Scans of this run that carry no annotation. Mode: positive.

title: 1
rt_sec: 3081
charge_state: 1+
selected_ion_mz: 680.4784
mz: [624.4407, 662.6622, 663.5695, 184.0774, 623.5458, 662.0317, 311.3006, 568.4392, 500.6889, 539.6224, 634.5720, 670.9244, 608.4645, 672.3149, 535.6568, 644.6254, 553.0831, 616.5413, 596.7320, 424.3908, 607.3680]
int: [999, 577, 236, 175, 125, 118, 111, 80, 52, 50, 42, 39, 38, 38, 37, 35, 35, 34, 34, 34, 31]

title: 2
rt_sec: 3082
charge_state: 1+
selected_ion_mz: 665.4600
mz: [497.2711, 553.3336, 496.2682, 609.3958, 552.3309, 440.2048, 441.2099, 665.4572, 495.2651, 608.3922, 327.2277, 551.3260, 328.2317, 439.2009, 184.0727]
int: [999, 876, 725, 451, 375, 142, 121, 120, 117, 85, 71, 41, 39, 33, 33]

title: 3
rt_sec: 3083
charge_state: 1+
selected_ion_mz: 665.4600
mz: [609.4318, 608.4808, 553.3745, 552.3861, 610.0984]
int: [999, 212, 135, 59, 45]

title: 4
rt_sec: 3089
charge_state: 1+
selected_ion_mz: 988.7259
mz: [970.8452, 689.7667, 603.7271, 646.7300, 783.7622, 457.3653, 598.7124, 929.7639, 715.5016, 971.7277, 735.7330, 628.6237, 808.6932, 655.6811, 953.9883, 864.9415, 678.2917, 952.9137, 397.1913, 935.5408, 728.4740, 600.4200]
int: [999, 383, 371, 315, 243, 175, 173, 172, 165, 147, 141, 140, 135, 128, 120, 106, 103, 95, 89, 81, 78, 78]

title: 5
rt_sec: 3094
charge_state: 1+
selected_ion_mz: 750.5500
mz: [364.2358, 390.2523, 387.2833, 392.2563, 732.5298, 361.2668, 609.5627, 359.2322, 184.0017, 707.5033, 365.2636, 185.0048, 266.2380]
int: [999, 703, 464, 406, 313, 193, 165, 114, 99, 66, 62, 34, 31]

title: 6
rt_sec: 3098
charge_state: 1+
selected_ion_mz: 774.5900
mz: [184.0165, 731.5316, 633.5944, 390.2676, 184.9963, 385.2758]
int: [999, 157, 151, 127, 98, 44]

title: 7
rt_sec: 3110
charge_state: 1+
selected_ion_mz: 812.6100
mz: [627.5653, 184.0381, 752.5866, 753.5746, 628.5156, 185.0234, 725.5643, 605.6812, 207.9430]
int: [999, 592, 135, 94, 42, 40, 39, 33, 31]

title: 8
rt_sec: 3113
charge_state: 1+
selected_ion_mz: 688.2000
mz: [361.0250, 343.0158, 357.0667, 363.0227, 362.0255, 360.0284, 359.0308, 149.0448, 223.0804, 287.0064, 221.0840, 225.0423, 227.0390, 344.0150, 345.0125, 358.0669, 151.0411, 356.0691, 431.0875, 355.0699, 342.0165, 239.0951]
int: [999, 477, 431, 415, 395, 332, 322, 306, 248, 240, 230, 228, 223, 217, 192, 167, 166, 165, 148, 143, 139, 139]

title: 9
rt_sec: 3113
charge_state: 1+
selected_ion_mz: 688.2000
mz: [431.0898, 433.0888, 432.0868, 430.1228, 357.0780, 342.9944, 429.0959, 359.0629, 358.0482, 343.9849, 344.9943, 356.0692, 355.0564, 341.9936, 671.4119, 341.0403, 449.1683, 364.3322, 221.0497]
int: [999, 875, 563, 245, 207, 146, 141, 109, 93, 71, 68, 64, 58, 56, 56, 42, 34, 30, 30]

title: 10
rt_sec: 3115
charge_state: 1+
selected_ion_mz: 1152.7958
mz: [666.7596, 990.7766, 648.7845, 828.7090, 1134.8176]
int: [999, 167, 165, 132, 45]

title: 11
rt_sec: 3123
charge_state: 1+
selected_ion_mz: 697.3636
mz: [323.2775, 680.3182, 641.5110, 339.9997, 305.2755, 679.4072, 573.5273, 311.2643, 585.4244, 599.5619]
int: [999, 680, 393, 222, 158, 132, 53, 45, 40, 37]

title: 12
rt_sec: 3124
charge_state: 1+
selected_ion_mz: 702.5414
mz: [364.2720, 339.2967, 684.5921, 392.3052]
int: [999, 271, 147, 36]

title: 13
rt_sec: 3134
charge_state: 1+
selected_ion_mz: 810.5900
mz: [183.9974, 751.5508, 750.5410, 627.5555, 625.5538, 669.6107, 655.5919, 184.9962, 648.7386, 752.5848]
int: [999, 960, 171, 157, 136, 109, 53, 38, 35, 34]

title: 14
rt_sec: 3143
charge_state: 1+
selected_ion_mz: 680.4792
mz: [624.4477, 623.4960, 662.4930, 568.4120, 663.5309, 567.3904]
int: [999, 263, 139, 92, 59, 56]

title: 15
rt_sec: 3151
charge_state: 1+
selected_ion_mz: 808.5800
mz: [184.0259, 749.5536, 628.6208, 667.6337, 646.6302, 625.5591, 639.6002, 393.2964, 750.4734, 790.7322, 630.6434, 537.5920, 419.3298, 392.2740, 748.6838, 623.5368, 616.7155]
int: [999, 859, 442, 263, 189, 171, 81, 60, 59, 58, 53, 43, 40, 40, 36, 36, 31]

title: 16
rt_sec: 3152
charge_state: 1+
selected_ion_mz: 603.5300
mz: [265.2153, 341.2763, 321.2541, 529.5323, 247.2213, 319.2819, 263.1889, 585.5426, 547.4401, 267.3185, 135.1179, 149.0519, 339.3178, 586.5555, 151.1306, 163.0817, 165.1271, 313.3644, 323.3959, 137.1385, 333.1990, 153.1485]
int: [999, 356, 206, 200, 174, 173, 117, 108, 103, 85, 73, 69, 66, 56, 48, 46, 44, 40, 38, 36, 35, 35]

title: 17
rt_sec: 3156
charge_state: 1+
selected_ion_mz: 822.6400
mz: [184.0377, 681.6064, 763.6141, 762.5704, 637.6380, 526.4036, 554.3813]
int: [999, 599, 254, 56, 39, 34, 33]

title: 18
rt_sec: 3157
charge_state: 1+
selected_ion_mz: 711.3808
mz: [337.3221, 694.2608, 339.9547, 319.2959, 655.4662, 575.5823, 692.6437, 565.7026]
int: [999, 643, 215, 205, 112, 36, 31, 31]

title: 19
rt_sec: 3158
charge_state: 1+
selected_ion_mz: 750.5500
mz: [364.2486, 390.2526, 387.2707, 392.2756, 732.5662, 361.2664, 609.5656, 184.0111, 359.2404, 365.2374, 707.5623, 390.8806, 185.0594]
int: [999, 647, 461, 377, 302, 172, 153, 112, 109, 52, 51, 38, 35]

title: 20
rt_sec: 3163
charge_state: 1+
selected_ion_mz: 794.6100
mz: [735.5589, 184.0309, 653.5723, 639.5875, 614.6359, 526.3426, 611.5521, 406.3253]
int: [999, 894, 858, 68, 44, 40, 33, 31]

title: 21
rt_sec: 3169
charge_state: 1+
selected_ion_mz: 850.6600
mz: [184.0084, 709.6297, 651.6375, 184.9975, 577.5493]
int: [999, 77, 66, 64, 38]

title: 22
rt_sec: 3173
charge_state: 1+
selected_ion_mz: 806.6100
mz: [446.3486, 392.2922, 415.3145, 788.6008, 665.6361, 421.3249, 361.2510, 184.0040, 420.3203, 422.3251, 418.3036, 386.3375, 387.2785, 747.5316, 607.6145, 385.2143]
int: [999, 828, 404, 300, 232, 215, 163, 151, 144, 118, 87, 55, 45, 43, 37, 35]

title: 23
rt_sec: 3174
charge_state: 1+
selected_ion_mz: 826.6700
mz: [627.5640, 184.0077, 808.6793, 783.5599, 685.6131, 767.5241, 784.6118, 184.9954, 641.6226, 646.6849]
int: [999, 319, 188, 187, 119, 81, 67, 53, 37, 33]

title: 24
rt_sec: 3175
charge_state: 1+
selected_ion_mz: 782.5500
mz: [641.6023, 723.5139, 184.0144, 393.2848, 392.2730, 599.5093, 394.2954, 390.2965, 642.2413, 391.2930]
int: [999, 419, 165, 105, 77, 73, 57, 51, 38, 31]

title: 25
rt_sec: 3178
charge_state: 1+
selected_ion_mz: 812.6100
mz: [627.5884, 184.0412, 753.6016, 752.5931, 671.6481, 631.6721, 725.5670, 605.6262, 184.9512, 207.9457, 628.5870]
int: [999, 503, 164, 136, 67, 44, 41, 37, 35, 35, 31]

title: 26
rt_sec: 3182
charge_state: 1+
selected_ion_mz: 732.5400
mz: [393.2922, 184.0236, 394.2873, 392.2817, 714.5803, 591.5642, 340.2814, 341.2698, 339.2498, 365.2343, 364.2399, 366.3273, 369.3262, 368.3137]
int: [999, 839, 640, 577, 285, 266, 242, 140, 131, 110, 89, 73, 33, 33]

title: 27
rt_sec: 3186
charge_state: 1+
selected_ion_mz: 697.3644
mz: [641.4925, 323.2864, 680.4048, 679.7729, 339.9541, 585.4264, 305.2538, 642.1496, 573.4273]
int: [999, 420, 277, 148, 100, 82, 76, 36, 35]

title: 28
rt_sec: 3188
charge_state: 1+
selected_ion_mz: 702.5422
mz: [364.2679, 339.2826, 684.5777, 392.2853]
int: [999, 259, 146, 44]

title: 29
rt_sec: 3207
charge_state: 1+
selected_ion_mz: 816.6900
mz: [184.0174, 185.0022, 798.7387, 186.0098, 797.7463, 631.6171, 757.5565]
int: [999, 203, 146, 102, 100, 81, 62]

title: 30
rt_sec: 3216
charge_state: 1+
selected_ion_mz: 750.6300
mz: [184.0730, 185.0767, 186.0773]
int: [999, 242, 100]

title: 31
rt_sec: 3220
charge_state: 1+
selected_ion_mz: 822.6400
mz: [184.0186, 681.6136, 763.5820, 764.6487, 637.6632, 551.5416, 804.5302, 523.5438, 184.8876, 639.6391, 549.6086, 682.3254, 554.5012, 762.7238]
int: [999, 794, 407, 85, 53, 48, 48, 37, 36, 34, 33, 32, 32, 32]

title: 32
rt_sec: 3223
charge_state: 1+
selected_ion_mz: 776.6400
mz: [184.0123, 392.2779, 184.9974, 652.6422, 385.2389, 186.0121, 591.5617, 758.5861, 390.2300, 635.5776, 387.2457]
int: [999, 487, 269, 214, 150, 112, 84, 76, 73, 39, 33]

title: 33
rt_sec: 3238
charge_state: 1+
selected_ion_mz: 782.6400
mz: [602.6234, 620.6267, 723.5330, 641.6494, 184.0598, 604.6467, 421.3436, 422.3679, 420.3400, 599.5588, 590.6514, 764.6459, 390.3001, 603.2739, 446.3513, 264.2454, 393.3314]
int: [999, 431, 322, 192, 120, 119, 115, 71, 69, 62, 58, 56, 48, 47, 41, 40, 35]

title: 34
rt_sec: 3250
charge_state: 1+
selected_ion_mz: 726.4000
mz: [352.3469, 709.4178, 364.2489, 351.3358, 708.7312, 334.3611, 365.2373, 339.9604, 363.2710, 666.5405, 585.5735, 667.5424, 366.2366, 683.5327, 333.3277, 341.0005, 390.2473, 362.3549, 707.6785, 682.5205, 669.5748, 670.5618]
int: [999, 628, 543, 343, 306, 239, 211, 202, 175, 127, 119, 94, 93, 89, 75, 71, 65, 61, 55, 44, 38, 33]

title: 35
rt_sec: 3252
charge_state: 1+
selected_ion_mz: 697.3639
mz: [323.2996, 680.4098, 679.6575, 641.4834, 339.9703, 305.2652, 573.5542, 529.3638, 311.2997, 599.6301, 473.2406, 585.4720, 623.4844, 551.4388, 557.4463]
int: [999, 705, 583, 514, 250, 194, 94, 82, 76, 72, 70, 47, 45, 37, 32]

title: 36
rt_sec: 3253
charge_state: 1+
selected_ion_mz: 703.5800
mz: [184.0070, 364.2639, 365.2591, 685.5933, 340.2731, 339.2905]
int: [999, 543, 519, 303, 155, 119]

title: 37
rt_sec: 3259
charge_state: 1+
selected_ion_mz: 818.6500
mz: [184.0191, 633.6289, 184.9908, 759.6039, 677.6140, 434.3337, 185.9644, 775.5737, 800.7823]
int: [999, 416, 181, 172, 71, 54, 47, 38, 36]

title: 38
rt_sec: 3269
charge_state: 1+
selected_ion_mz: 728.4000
mz: [352.3147, 390.2573, 711.4243, 710.7195, 392.3277, 334.3042, 351.3202, 354.4045, 353.4197, 342.1016, 339.3392, 364.2590, 337.3181, 333.3992, 669.5778, 340.0283, 340.9917, 343.0487, 565.6328, 685.6165, 545.4985]
int: [999, 963, 784, 483, 453, 352, 304, 209, 202, 191, 176, 125, 100, 92, 92, 71, 57, 41, 39, 37, 32]

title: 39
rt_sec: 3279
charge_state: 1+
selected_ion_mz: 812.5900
mz: [627.5594, 183.9943, 752.5806, 753.5648, 725.5554, 207.9458, 671.6757, 605.5604, 628.4554]
int: [999, 307, 166, 136, 46, 39, 38, 38, 34]

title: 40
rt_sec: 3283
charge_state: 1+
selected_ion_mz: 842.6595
mz: [184.0064, 657.6047, 783.6360, 782.6443, 505.2734, 824.8865]
int: [999, 200, 108, 55, 38, 36]

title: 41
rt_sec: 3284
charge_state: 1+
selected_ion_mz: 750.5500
mz: [364.2614, 184.0260, 390.2914, 387.3045, 392.2548, 732.5624, 185.0332, 626.6169, 361.3313, 609.5634, 186.0588, 359.2866, 707.6432, 365.2258]
int: [999, 909, 754, 468, 453, 318, 281, 249, 192, 143, 121, 108, 72, 55]

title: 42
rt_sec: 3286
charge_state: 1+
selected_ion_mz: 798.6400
mz: [184.0546, 739.6224, 738.6683, 657.6404, 755.5629, 459.2996, 613.6718, 185.0495, 460.3129, 763.4329, 780.7245, 664.5236]
int: [999, 541, 487, 405, 117, 68, 67, 62, 50, 42, 33, 32]

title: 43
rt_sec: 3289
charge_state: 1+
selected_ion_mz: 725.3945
mz: [351.3477, 708.3157, 333.3306, 340.0035]
int: [999, 539, 223, 191]

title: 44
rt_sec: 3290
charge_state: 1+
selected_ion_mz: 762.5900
mz: [184.0212, 185.0074, 577.5413, 185.9889]
int: [999, 200, 106, 66]

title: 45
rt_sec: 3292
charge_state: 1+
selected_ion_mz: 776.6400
mz: [392.2742, 184.0175, 635.6255, 385.2528, 185.0094, 591.5853, 758.5777, 390.2659, 652.6196, 185.9880, 634.6155, 633.5903, 577.5406, 733.5344, 387.2832, 392.9198]
int: [999, 987, 775, 386, 241, 208, 179, 172, 109, 90, 82, 64, 63, 61, 58, 44]

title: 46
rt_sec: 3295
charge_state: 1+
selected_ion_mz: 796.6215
mz: [184.0626, 737.6173, 655.6342, 753.6059, 738.6143, 185.0279, 736.6188, 459.1390, 779.5740, 613.7058, 616.6649, 523.5786]
int: [999, 974, 826, 222, 80, 65, 56, 53, 51, 38, 37, 32]

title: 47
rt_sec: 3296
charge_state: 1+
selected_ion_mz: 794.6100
mz: [184.0500, 653.6203, 735.6005, 406.3141, 613.7376, 614.7362, 526.4000, 776.6439, 751.5876]
int: [999, 911, 369, 54, 43, 41, 30, 30, 30]

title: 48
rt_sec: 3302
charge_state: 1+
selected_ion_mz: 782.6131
mz: [723.5247, 392.2856, 420.3226, 391.3164, 641.5903, 184.0190, 764.6522, 363.2822, 599.5353, 602.5925, 393.2691, 421.3062, 620.6223, 627.5469, 390.3001, 422.2921]
int: [999, 947, 834, 360, 328, 281, 239, 194, 173, 114, 62, 58, 42, 40, 38, 31]

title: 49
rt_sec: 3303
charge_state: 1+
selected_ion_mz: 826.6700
mz: [685.6586, 627.5743, 184.0259, 684.6915, 767.5800]
int: [999, 481, 389, 65, 41]

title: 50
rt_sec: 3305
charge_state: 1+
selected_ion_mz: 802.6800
mz: [640.6355, 661.6554, 184.0131, 759.5767, 641.2966, 603.5854, 185.0006, 660.6494]
int: [999, 249, 219, 66, 52, 43, 31, 30]

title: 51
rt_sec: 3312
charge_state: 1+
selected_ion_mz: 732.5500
mz: [184.0364, 591.5860, 393.2805, 394.2683, 392.2643, 714.6263]
int: [999, 253, 105, 69, 66, 41]

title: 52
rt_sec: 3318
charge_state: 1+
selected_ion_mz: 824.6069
mz: [184.0730, 397.3669, 95.0855, 124.9996, 119.0854]
int: [999, 94, 46, 45, 36]

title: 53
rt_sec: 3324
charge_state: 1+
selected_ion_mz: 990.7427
mz: [972.7930, 973.7029, 854.5226, 691.7372, 874.2948, 648.7201, 955.7852, 577.6633, 934.6229, 665.8535, 666.7980, 954.9321, 581.2997, 930.6628, 838.5269, 533.4634, 722.6235, 659.5307, 551.7126, 915.3771, 534.8273, 409.5051]
int: [999, 993, 547, 433, 431, 425, 387, 278, 240, 235, 234, 202, 196, 175, 169, 163, 154, 148, 146, 144, 142, 134]

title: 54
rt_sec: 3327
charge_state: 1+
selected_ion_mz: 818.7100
mz: [184.0235, 633.6038, 185.0017, 759.5831, 186.0076, 800.7300, 677.5771, 775.5809]
int: [999, 335, 256, 160, 133, 97, 52, 32]

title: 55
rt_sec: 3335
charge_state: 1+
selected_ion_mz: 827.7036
mz: [184.0229, 666.6622, 629.5891, 810.7288, 185.0201, 687.6797, 785.5942, 769.5444, 643.6132, 628.6401]
int: [999, 587, 271, 243, 152, 136, 74, 63, 59, 33]

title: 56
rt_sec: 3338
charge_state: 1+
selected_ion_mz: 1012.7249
mz: [850.6736, 1012.7250, 851.6784]
int: [999, 958, 91]

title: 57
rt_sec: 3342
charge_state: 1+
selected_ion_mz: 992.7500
mz: [975.7597, 974.7756, 856.6443, 668.8080, 797.1590, 962.7311, 485.3067, 984.1227, 857.7516, 746.0865, 830.7410, 932.5965, 591.3544, 903.7015, 666.5944, 397.3091, 907.6437, 652.4587, 943.4805, 931.8120, 691.6981, 924.5829]
int: [999, 705, 551, 315, 206, 158, 156, 155, 154, 153, 151, 131, 118, 110, 102, 99, 98, 93, 91, 89, 82, 78]

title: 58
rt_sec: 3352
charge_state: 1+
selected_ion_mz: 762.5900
mz: [184.0173, 577.5605, 184.9896, 186.0187]
int: [999, 231, 219, 70]

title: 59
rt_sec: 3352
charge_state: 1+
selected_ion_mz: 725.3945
mz: [351.3276, 364.2467, 365.2412, 708.4171, 707.6743, 333.3430, 666.5218, 362.2487, 340.0290, 361.2673, 669.5022, 682.5298, 627.5794, 601.6125, 681.5419]
int: [999, 747, 578, 455, 367, 262, 230, 223, 183, 165, 152, 95, 75, 44, 32]

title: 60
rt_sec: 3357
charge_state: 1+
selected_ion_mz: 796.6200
mz: [616.5926, 183.9944, 737.5507, 655.5787, 634.6025, 618.6100, 604.6235, 523.5056, 459.2380, 753.5953, 736.6748, 392.3282, 617.3272, 779.5530, 778.5876, 264.2049]
int: [999, 777, 676, 637, 423, 111, 64, 51, 50, 49, 46, 45, 41, 40, 39, 31]

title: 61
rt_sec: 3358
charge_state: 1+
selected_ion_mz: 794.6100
mz: [184.0163, 653.5742, 735.5171, 434.3319, 523.4908, 776.7274, 614.6735]
int: [999, 749, 449, 111, 49, 37, 33]

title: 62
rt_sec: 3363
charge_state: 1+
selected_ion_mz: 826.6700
mz: [627.5808, 184.0134, 685.6495, 767.5776, 641.6761, 684.6930, 808.6958, 766.6877, 725.5594]
int: [999, 858, 544, 78, 47, 43, 36, 36, 31]

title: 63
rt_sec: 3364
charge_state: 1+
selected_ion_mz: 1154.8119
mz: [668.6744, 992.7570, 650.7589, 830.6985, 1136.9679, 1145.5640]
int: [999, 311, 171, 121, 53, 30]

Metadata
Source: Homo sapiens
MS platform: LTQ Orbitrap Velos
Preparation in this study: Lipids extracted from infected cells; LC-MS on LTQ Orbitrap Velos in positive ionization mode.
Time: 36 h post-infection
Method: lipidomics, positive ionization, LTQ Orbitrap Velos
Strain: 2B4
Material: cells
Dose: MOI 5
Treatment: icSARS-CoV delta ORF6 mutant infection
Title: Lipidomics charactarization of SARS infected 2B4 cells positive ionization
